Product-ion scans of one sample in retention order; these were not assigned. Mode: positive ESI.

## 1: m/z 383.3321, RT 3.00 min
mz,intensity
309.2190,3
323.2256,100
341.2382,3
383.3304,70

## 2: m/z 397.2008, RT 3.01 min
mz,intensity
88.1178,4
100.1173,8
119.0854,69
133.0634,3
135.0837,4
155.0341,9
173.0407,8
263.1254,23
263.1368,9
276.9300,20
285.1737,11
337.1961,8
397.2048,100

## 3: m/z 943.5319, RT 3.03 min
mz,intensity
413.2657,54
553.2538,100
943.5307,54

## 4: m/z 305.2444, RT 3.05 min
mz,intensity
88.1152,6
98.9720,2
113.0573,10
114.0653,11
119.0789,1
137.0653,2
184.9674,3
184.9972,5
245.1128,5
288.1469,4
305.2425,100

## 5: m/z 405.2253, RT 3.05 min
mz,intensity
57.0757,2
59.0632,2
100.1155,1
149.0232,2
167.0359,1
327.2124,1
345.1303,2
345.2178,28
405.2299,100

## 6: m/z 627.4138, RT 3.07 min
mz,intensity
219.1743,100
413.2715,7
567.2319,4
610.3778,4
627.4188,100

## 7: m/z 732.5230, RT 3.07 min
mz,intensity
89.0616,1
133.0630,1
133.0853,3
177.0896,7
177.1138,1
184.0712,2
313.2051,2
327.2165,2
327.2926,1
328.2191,1
345.3047,2
362.3220,1
362.3441,1
388.3448,1
448.2672,1
448.2819,1
547.3243,9
547.3548,1
612.4693,1
612.4948,2
614.1646,1
652.5870,1
671.5090,1
672.5145,12
673.3552,1
715.4560,1
715.5107,1
732.5325,100

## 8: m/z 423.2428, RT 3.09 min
mz,intensity
149.0269,11
156.9795,19
202.0995,17
324.3273,21
340.1628,11
341.1910,22
363.0796,23
365.1116,45
365.1372,23
382.2266,100
405.2330,18
406.2849,18
406.3637,91

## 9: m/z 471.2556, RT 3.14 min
mz,intensity
127.0121,1
165.0291,1
323.2284,2
327.2836,1
328.2924,14
411.2787,1
413.2697,10
427.4031,1
436.2887,12
454.3008,4
471.2565,100

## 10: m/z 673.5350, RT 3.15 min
mz,intensity
329.2427,100
367.2829,18
389.2666,4
613.5053,6
673.5350,66

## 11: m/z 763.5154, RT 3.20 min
mz,intensity
177.1130,2
184.0745,2
309.2115,12
373.1451,1
373.1668,1
383.2437,8
401.2571,5
413.2653,5
414.2649,1
419.2248,4
429.2444,2
475.2906,1
479.2291,2
602.3521,2
616.1779,5
630.4351,2
635.4922,8
653.5038,10
653.5342,2
667.5117,5
667.5387,1
690.4516,2
703.4009,2
703.4732,3
705.4710,4
727.5405,17
746.4380,1
763.5135,100

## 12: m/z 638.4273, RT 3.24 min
mz,intensity
59.0625,17
354.1935,1
582.2549,1
582.2861,1
621.3078,2
638.4268,100

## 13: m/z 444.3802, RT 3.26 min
mz,intensity
59.0635,41
88.1141,5
217.9641,1
299.1651,2
309.2224,2
310.2170,2
323.2232,7
324.2307,16
383.2497,2
384.2575,7
399.2190,3
399.2491,5
427.2364,2
427.3098,5
427.3735,4
444.3826,100

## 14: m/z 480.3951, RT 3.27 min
mz,intensity
59.0641,2
88.1128,73
89.1163,28
90.1206,2
420.2054,7
445.3705,6
463.3747,6
480.3945,100

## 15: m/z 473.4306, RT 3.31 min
mz,intensity
59.0620,3
88.1135,8
301.1409,5
413.2667,100

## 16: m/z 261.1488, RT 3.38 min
mz,intensity
54.9915,11
88.1130,25
98.9742,100
99.9805,17
101.0063,8
113.0629,9
139.0052,19
139.9971,24
140.9674,21
140.9834,17
141.0089,29
141.0392,77
158.9260,9
159.0342,39
159.9723,21
159.9957,16
160.0374,54
177.0615,22
183.0565,11
200.9696,15
201.0103,35
201.0339,15
201.0637,44
201.0929,17
201.1057,20
216.9824,12
244.1208,12
244.1733,26

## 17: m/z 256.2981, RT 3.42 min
mz,intensity
57.0722,2
71.0883,1
77.0433,2
84.0820,7
85.0391,3
89.0596,1
98.1019,2
102.0930,2
105.0336,10
113.0391,2
127.0865,11
133.0840,5
154.9770,2
155.0781,1
163.0740,20
170.0778,2
173.1315,4
177.1176,2
195.9513,4
196.1371,2
197.0883,2
214.1541,13
226.1322,3
239.1402,42
256.2990,100

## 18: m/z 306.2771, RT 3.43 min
mz,intensity
55.0555,1
73.0318,1
88.1123,13
113.0581,7
141.9429,1
158.0083,1
166.1242,1
171.1337,3
183.9878,2
185.9227,1
201.9976,1
205.0885,1
205.1037,1
219.1693,3
219.1781,1
219.1870,1
223.1782,1
246.1061,1
271.1560,4
289.1333,1
289.1573,1
289.1813,1
289.2713,1
306.2768,100

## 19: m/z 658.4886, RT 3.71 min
mz,intensity
133.0643,2
177.0905,25
459.2567,4
658.4869,100

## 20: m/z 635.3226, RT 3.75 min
mz,intensity
163.1112,4
193.0472,1
219.1739,6
223.0546,3
241.1986,1
250.1706,1
271.1989,2
279.1169,3
283.1125,1
305.0498,1
335.1794,1
361.0940,2
367.3484,1
411.0779,2
417.1491,2
467.1228,5
467.1390,4
467.1599,1
523.2018,17
573.1832,1
579.2650,19
618.4291,1
635.3226,100

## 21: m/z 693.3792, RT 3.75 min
mz,intensity
59.0629,7
309.2798,6
358.3090,44
413.2594,2
413.2809,1
425.3137,2
426.3126,5
633.1415,4
633.1735,2
633.2836,2
693.3783,100

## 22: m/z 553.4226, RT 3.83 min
mz,intensity
59.0621,7
88.1126,1
217.1906,1
321.0954,2
431.2382,2
475.3300,1
493.2207,1
493.2525,4
493.3544,1
493.3774,1
518.4697,1
535.3814,1
553.4174,100

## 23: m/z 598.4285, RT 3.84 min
mz,intensity
405.3720,100
429.3662,6
470.3849,3
471.3712,4
545.3885,19
581.2610,5
581.3965,5
598.4340,47

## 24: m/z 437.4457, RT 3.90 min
mz,intensity
88.1129,28
113.1322,4
149.0228,72
150.0261,32
167.0338,13
168.0382,7
256.9638,4
262.1508,3
279.1574,7
280.1624,11
350.3421,6
391.2850,11
392.2887,100
420.3226,4
437.4488,19

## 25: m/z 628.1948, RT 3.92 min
mz,intensity
207.0317,7
223.0635,25
266.9988,21
281.0513,19
297.0839,8
341.0193,19
355.0705,88
371.1012,100
429.0905,16
445.1210,28
593.1596,9
611.1673,6
628.1957,74

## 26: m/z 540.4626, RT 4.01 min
mz,intensity
88.1136,3
100.1108,6
102.1291,58
133.0839,4
313.2792,3
327.1895,6
327.2055,8
372.9524,2
413.2693,2
425.3188,3
480.1786,8
487.4369,3
496.3210,6
505.4193,4
522.3105,3
522.3412,4
523.1247,3
523.2941,2
523.4274,16
540.4595,100

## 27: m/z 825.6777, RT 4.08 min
mz,intensity
175.1318,7
233.1746,6
291.2152,4
541.3937,100
808.6508,32
825.6758,72

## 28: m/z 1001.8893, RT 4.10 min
mz,intensity
133.0861,11
177.1101,7
221.1380,4
283.1766,4
287.1558,3
307.2657,10
309.2777,57
310.2804,7
353.2202,3
415.2501,6
419.2363,3
459.2864,10
507.2792,4
547.3299,5
551.2872,7
608.4924,3
740.5516,4
877.7142,3
895.5291,3
939.6052,3
993.6003,6
995.9822,3
996.3068,5
997.3706,13
997.6324,22
997.8806,14
998.4310,5
1001.8922,100

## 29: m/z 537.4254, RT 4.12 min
mz,intensity
59.0626,15
234.9451,1
338.2439,1
375.2565,1
417.2848,3
433.2735,1
433.2990,2
442.1091,1
477.2648,1
504.1064,1
519.3630,1
537.4263,100

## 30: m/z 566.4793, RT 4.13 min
mz,intensity
88.1126,39
369.3491,14
479.3720,6
566.4777,100

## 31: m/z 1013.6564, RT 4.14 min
mz,intensity
133.0854,8
177.1129,5
283.1780,5
309.2783,35
310.2834,9
327.1980,4
371.2281,6
459.2814,6
476.3001,5
503.3121,4
520.3264,4
547.3258,6
564.3660,5
591.3644,5
608.3815,7
652.4954,4
696.5287,6
738.5400,3
784.5768,5
969.5621,5
996.7790,4
1004.8842,6
1009.1442,11
1009.3722,5
1009.4073,8
1009.6522,21
1010.6642,6
1013.6508,100

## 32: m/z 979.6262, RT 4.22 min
mz,intensity
133.0858,4
177.1127,8
265.1645,2
301.1715,2
307.2582,3
309.2792,44
310.2752,2
344.2314,2
371.2357,5
432.2760,3
459.2867,1
476.2940,2
520.3317,2
565.3778,3
608.4823,3
745.5087,3
751.4379,5
971.0912,3
971.3630,4
973.5933,4
973.9347,3
973.9562,5
974.2779,8
975.1196,5
975.3486,2
975.3782,8
975.6152,15
979.6296,100

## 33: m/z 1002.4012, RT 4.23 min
mz,intensity
133.0874,19
177.1188,11
307.2627,6
309.2795,60
310.2849,18
311.2929,6
327.2052,11
344.2114,7
371.2260,14
415.2552,12
419.2279,9
459.2683,6
476.3056,11
503.3126,8
507.2915,8
520.3185,6
547.3311,7
595.3235,12
652.4969,11
989.6232,10
996.6511,24
996.9590,12
997.8648,6
997.8844,19
998.1412,19
998.3770,28
998.4067,6
1002.3889,100

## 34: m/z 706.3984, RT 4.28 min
mz,intensity
88.1128,21
309.2792,3
310.2809,1
316.1820,1
413.2753,2
644.1934,1
644.3896,1
689.4758,1
697.6825,1
701.9579,1
704.1195,2
706.3979,100

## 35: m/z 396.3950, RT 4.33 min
mz,intensity
59.0626,100
88.1115,3
102.1270,5
338.3422,8
351.3453,8
379.3068,9
396.3968,77

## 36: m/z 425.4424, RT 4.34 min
mz,intensity
88.0769,7
88.1131,100
102.1277,4
239.1489,10
240.1524,8
408.3360,8
425.4471,31

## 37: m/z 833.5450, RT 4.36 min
mz,intensity
133.0854,2
163.1108,2
219.1738,12
307.2642,2
309.2789,12
310.2821,3
362.1684,2
371.2305,1
380.1857,1
468.2114,2
486.2240,1
524.2779,4
542.2861,3
547.3408,1
630.3104,2
648.3217,3
686.3749,5
686.3960,2
704.3881,11
742.4460,2
760.4572,2
773.4417,1
816.5313,2
820.7759,1
829.0519,5
829.2912,2
829.5466,2
833.5454,100

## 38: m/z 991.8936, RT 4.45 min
mz,intensity
133.0852,10
177.1122,6
221.1374,5
283.1729,5
309.2795,52
310.2822,11
327.2013,6
344.2245,4
371.2240,8
388.2531,4
415.2534,10
432.2815,6
459.2767,8
476.3087,7
503.2995,5
520.3272,7
547.3351,5
564.3487,4
595.3295,4
635.4772,4
740.5470,7
784.5944,5
828.5939,6
983.6298,5
987.3893,10
987.6335,14
987.8870,21
991.8939,100

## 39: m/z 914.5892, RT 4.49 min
mz,intensity
133.0850,7
177.1109,5
238.9449,4
283.1725,4
309.2816,47
310.2806,11
360.3250,4
371.2328,5
388.2439,4
415.2583,6
459.2871,5
463.2607,4
476.3000,8
503.3025,5
547.3259,6
577.1238,5
577.2467,4
577.2877,4
826.5394,9
852.5760,6
854.4749,6
872.6288,11
909.2347,11
910.0786,7
910.3278,9
910.3607,4
910.5931,19
914.5959,100

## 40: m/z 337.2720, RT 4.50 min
mz,intensity
59.0638,24
71.0482,8
84.0788,18
88.1143,24
95.0872,11
100.1149,13
121.1068,11
123.0804,7
127.0952,22
152.0559,4
194.1025,5
201.0349,9
201.0490,18
216.9521,100
221.1156,5
236.1394,50
254.1562,53
254.1778,10
279.0988,27
295.1413,17
302.2874,11
303.3078,19
319.2033,6
319.2600,52
320.2829,10
320.3075,23
321.3212,12
337.2735,12

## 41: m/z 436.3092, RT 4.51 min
mz,intensity
149.0227,62
167.0336,13
261.1499,4
279.1592,11
374.2713,9
376.2881,100
391.2856,68
419.1661,9
419.3152,3

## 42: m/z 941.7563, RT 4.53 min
mz,intensity
175.1323,6
233.1742,6
291.2174,4
407.3000,3
657.4767,90
924.7326,28
941.7617,100

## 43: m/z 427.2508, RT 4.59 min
mz,intensity
88.1137,3
162.9751,1
164.9867,13
179.0002,25
180.9794,1
194.9973,1
205.0191,2
247.0647,10
261.0801,4
263.0615,2
329.1388,3
409.3614,1
427.2527,100

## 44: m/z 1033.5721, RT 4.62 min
mz,intensity
413.2659,41
643.2913,78
1033.5681,100

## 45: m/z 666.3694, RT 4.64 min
mz,intensity
509.1849,11
565.2474,9
621.3098,100
666.3676,98

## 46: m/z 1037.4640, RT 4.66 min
mz,intensity
417.1586,21
509.1847,8
565.2454,12
621.3078,100
1037.4595,66

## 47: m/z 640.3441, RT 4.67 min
mz,intensity
336.1813,4
337.1843,3
454.1271,5
455.1298,6
510.1892,15
511.1920,25
566.2518,7
567.2548,25
622.3143,6
623.3159,100
640.3433,17

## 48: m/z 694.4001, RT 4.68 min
mz,intensity
74.0985,10
453.1221,1
509.1849,2
565.2478,1
579.5344,12
621.3097,14
694.3993,100

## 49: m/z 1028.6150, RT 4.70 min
mz,intensity
509.1844,5
565.2467,8
621.3105,100
638.3368,35
1028.6111,14

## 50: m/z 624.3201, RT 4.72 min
mz,intensity
216.1459,1
223.0494,2
224.0552,2
225.0557,2
271.2032,1
272.2105,2
273.2103,1
279.1127,1
280.1174,2
281.1206,2
282.1196,1
335.1790,1
336.1790,2
337.1817,2
338.1834,1
399.0609,1
400.0668,1
435.1559,1
436.1612,1
454.1232,1
455.1287,4
456.1308,4
510.1881,3
511.1919,9
512.1927,18
567.2552,5
568.2563,17
624.3184,100

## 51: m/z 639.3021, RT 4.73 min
mz,intensity
223.0521,5
224.0554,4
271.2064,4
272.2097,5
279.1151,6
280.1186,5
335.1777,7
336.1814,9
453.1233,7
454.1269,9
509.1854,17
510.1885,25
565.2484,9
566.2506,33
621.3107,8
622.3126,100

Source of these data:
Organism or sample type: Rattus norvegicus
Study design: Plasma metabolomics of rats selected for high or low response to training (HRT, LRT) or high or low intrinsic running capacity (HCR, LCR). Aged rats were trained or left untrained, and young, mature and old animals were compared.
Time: 126 week of age
Method: RP LC-QTOF
Material: plasma
Treatment: untrained control
Strain: low capacity runner (LCR)
Sex: Male
Study: Metabolomics Workbench ST000759 - GNPS - Age and exercise effect on metabolomics in rats
Repository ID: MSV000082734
